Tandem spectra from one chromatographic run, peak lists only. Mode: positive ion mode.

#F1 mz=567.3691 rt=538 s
(69.071,3)
(71.086,3)
(83.086,2)
(89.060,3)
(217.086,19)
(245.081,27)
(273.076,100)
(274.080,7)
(301.071,20)
(311.295,9)
(312.298,2)
(319.082,31)
(320.085,3)

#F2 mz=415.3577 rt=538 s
(57.071,10)
(69.071,7)
(71.086,7)
(81.071,6)
(83.086,5)
(85.102,5)
(95.086,6)
(97.102,2)
(123.117,2)
(135.081,4)
(149.096,4)
(150.068,4)
(151.076,100)
(152.079,6)
(165.092,2)
(177.091,28)
(191.107,23)
(205.123,12)
(415.358,5)

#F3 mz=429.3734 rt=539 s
(55.055,11)
(57.071,39)
(69.071,32)
(71.086,35)
(81.071,30)
(83.086,22)
(85.102,25)
(95.086,30)
(97.102,19)
(105.070,9)
(107.086,15)
(109.102,25)
(111.117,16)
(119.086,10)
(121.102,11)
(123.081,10)
(123.118,15)
(131.086,9)
(133.101,11)
(135.117,11)
(143.086,8)
(145.102,11)
(147.117,13)
(149.096,14)
(157.101,9)
(159.117,14)
(163.112,20)
(165.091,100)
(167.070,16)
(173.133,10)
(175.112,23)
(177.092,11)
(191.107,16)
(205.122,16)
(229.159,8)
(311.295,12)

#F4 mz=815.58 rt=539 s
(435.253,2)
(436.259,2)
(447.218,3)
(448.220,4)
(461.233,5)
(462.237,9)
(463.241,4)
(507.284,4)
(508.280,8)
(509.282,2)
(534.263,12)
(535.269,67)
(536.273,100)
(537.276,30)
(538.279,2)

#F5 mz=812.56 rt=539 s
(447.218,8)
(461.234,15)
(462.240,4)
(507.276,9)
(533.256,3)
(534.263,35)
(535.271,100)

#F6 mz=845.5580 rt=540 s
(69.070,5)
(81.070,5)
(85.077,2)
(95.086,2)
(101.071,5)
(107.086,2)
(203.106,3)
(418.211,3)
(430.176,6)
(432.190,4)
(433.239,6)
(447.218,29)
(448.222,5)
(461.234,58)
(462.238,25)
(490.273,4)
(519.237,4)
(523.231,4)
(524.237,5)
(533.257,25)
(534.263,100)
(535.268,18)
(539.265,20)
(540.269,6)
(549.250,7)
(550.251,6)
(566.249,2)
(567.259,8)
(812.555,4)

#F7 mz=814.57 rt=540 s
(435.255,2)
(447.218,4)
(448.221,2)
(461.235,8)
(462.239,7)
(507.278,8)
(508.281,4)
(534.264,24)
(535.271,100)
(536.275,49)
(537.278,5)

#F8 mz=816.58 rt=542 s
(435.253,2)
(436.258,2)
(447.214,2)
(448.219,5)
(449.225,3)
(461.233,3)
(462.236,9)
(463.240,9)
(464.241,2)
(507.284,3)
(508.284,7)
(509.282,8)
(510.286,2)
(534.262,6)
(535.268,44)
(536.272,100)
(537.276,95)
(538.279,17)

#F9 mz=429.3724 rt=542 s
(55.055,2)
(57.071,19)
(69.070,3)
(71.086,13)
(81.070,5)
(83.086,3)
(85.102,8)
(95.086,6)
(109.101,4)
(137.096,2)
(149.096,10)
(163.112,11)
(165.091,100)
(166.094,7)
(175.112,5)
(177.091,12)
(179.107,2)
(191.107,15)
(201.127,2)
(205.122,12)
(219.138,3)

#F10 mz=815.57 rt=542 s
(435.251,2)
(436.256,3)
(447.217,3)
(448.220,4)
(461.234,5)
(462.237,9)
(463.240,4)
(507.282,4)
(508.281,9)
(509.283,3)
(534.263,13)
(535.269,69)
(536.273,100)
(537.276,32)
(538.280,3)

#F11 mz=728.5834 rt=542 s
(85.076,3)
(89.060,3)
(95.086,4)
(101.071,4)
(175.149,3)
(189.164,7)
(233.153,4)
(405.314,6)
(423.326,100)
(424.329,24)
(483.347,17)
(484.350,5)

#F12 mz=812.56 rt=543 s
(447.218,8)
(461.234,14)
(462.239,4)
(507.276,9)
(533.256,3)
(534.263,35)
(535.271,100)

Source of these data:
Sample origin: Euphorbiaceae
Instrument: Q-Exactive Plus
Study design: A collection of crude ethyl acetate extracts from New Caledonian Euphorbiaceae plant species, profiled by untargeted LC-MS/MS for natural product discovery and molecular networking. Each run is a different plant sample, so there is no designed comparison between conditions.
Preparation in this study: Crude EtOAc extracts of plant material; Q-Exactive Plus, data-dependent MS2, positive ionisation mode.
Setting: New Caledonia
Material: plant crude extract
Method: Q-Exactive Plus, ddMS2, positive mode
Extract: ethyl acetate
Study: New Caledonian Euphorbiaceae part1
Tags: euphorbiaceae, new-caledonia
Accession: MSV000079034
